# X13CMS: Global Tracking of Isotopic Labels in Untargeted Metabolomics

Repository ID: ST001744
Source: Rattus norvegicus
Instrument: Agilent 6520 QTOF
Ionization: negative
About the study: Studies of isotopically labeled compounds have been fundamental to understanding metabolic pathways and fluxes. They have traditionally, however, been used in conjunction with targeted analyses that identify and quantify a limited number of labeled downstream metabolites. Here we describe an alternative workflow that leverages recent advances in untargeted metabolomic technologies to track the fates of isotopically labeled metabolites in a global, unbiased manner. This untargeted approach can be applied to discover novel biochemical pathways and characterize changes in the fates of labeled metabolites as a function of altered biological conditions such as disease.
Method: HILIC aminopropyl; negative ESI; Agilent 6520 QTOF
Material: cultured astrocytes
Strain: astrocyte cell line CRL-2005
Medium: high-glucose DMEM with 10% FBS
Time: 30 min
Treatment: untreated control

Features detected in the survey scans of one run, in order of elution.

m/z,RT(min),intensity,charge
234.886,18.84,6.2e3,-
315.110,18.84,2.7e3,-
738.790,18.84,2.5e3,-
758.815,18.84,2.5e3,-
342.010,18.86,3.4e3,-
375.925,18.86,2.9e3,-
564.920,18.86,2.6e3,-
681.924,18.86,2.5e3,-
657.883,18.86,2.4e3,-
345.001,18.87,4.2e3,-
670.974,18.87,3.3e3,-
808.880,18.87,2.5e3,-
397.971,18.90,5.3e3,-
623.983,18.90,2.9e3,-
437.946,18.90,2.7e3,-
695.030,18.90,2.5e3,-
177.012,18.92,4.9e3,-
389.014,18.92,2.7e3,-
540.871,18.92,2.6e3,-
257.074,18.93,1.1e4,1
301.095,18.93,4.2e3,-
601.937,18.93,2.4e3,-
165.970,18.95,4.8e3,-
555.072,18.95,4.6e3,-
373.927,18.95,3.2e3,-
637.072,18.95,3.0e3,-
648.938,18.95,2.7e3,-
506.008,18.95,2.4e3,-
298.113,18.96,7.8e3,-
242.074,18.96,7.7e3,-
288.075,18.96,3.0e3,-
455.930,18.96,2.7e3,-
166.014,18.96,2.4e3,-
276.062,18.98,4.2e3,-
325.123,18.98,3.0e3,-
457.926,18.98,2.7e3,-
438.854,18.98,2.6e3,-
331.134,19.00,8.8e3,-
449.026,19.00,7.7e3,-
344.134,19.00,4.8e3,-
357.131,19.00,4.5e3,-
613.028,19.00,3.5e3,-
566.943,19.00,3.1e3,-
294.095,19.00,2.6e3,-
133.980,19.01,7.1e3,-
399.968,19.03,3.7e3,-
473.070,19.04,6.7e3,-
670.985,19.04,3.2e3,-
564.933,19.04,3.2e3,-
317.966,19.04,3.0e3,-
220.052,19.04,2.8e3,-
635.858,19.04,2.5e3,-
260.009,19.04,2.4e3,-
391.069,19.06,1.1e4,-
258.011,19.06,6.1e3,-
208.933,19.06,2.6e3,-
400.930,19.07,4.0e3,-
201.053,19.07,3.9e3,-
351.880,19.07,3.3e3,-
310.068,19.07,2.4e3,-
402.946,19.09,4.0e3,-
450.103,19.09,2.5e3,-
426.053,19.09,2.4e3,-
533.022,19.09,2.4e3,-
261.052,19.11,8.4e3,-
233.967,19.11,5.6e3,-
217.029,19.11,5.6e3,-
531.027,19.11,5.2e3,-
263.047,19.11,3.8e3,-
588.981,19.11,3.6e3,-
331.899,19.11,2.4e3,-
672.976,19.11,2.4e3,-
293.922,19.12,3.5e3,-
517.939,19.12,3.5e3,-
271.944,19.12,2.8e3,-
590.982,19.12,2.6e3,-
369.021,19.14,4.3e3,-
461.978,19.14,3.4e3,-
368.101,19.14,3.3e3,-
458.885,19.14,2.6e3,-
635.847,19.14,2.6e3,-
402.024,19.15,5.8e3,-
508.982,19.15,3.6e3,-
566.939,19.15,3.2e3,-
426.059,19.15,3.0e3,-
409.839,19.15,2.5e3,-
577.893,19.17,3.4e3,-
426.982,19.18,4.7e3,-
291.925,19.18,3.3e3,-
192.065,19.18,3.0e3,-
404.014,19.18,2.8e3,-
451.022,19.20,3.4e3,-
753.769,19.21,2.7e3,-
300.034,19.21,2.4e3,-
506.983,19.23,4.9e3,-
235.964,19.23,3.8e3,-
519.940,19.23,3.7e3,-
389.010,19.23,2.7e3,-
344.059,19.25,4.3e3,-
666.842,19.26,2.6e3,-
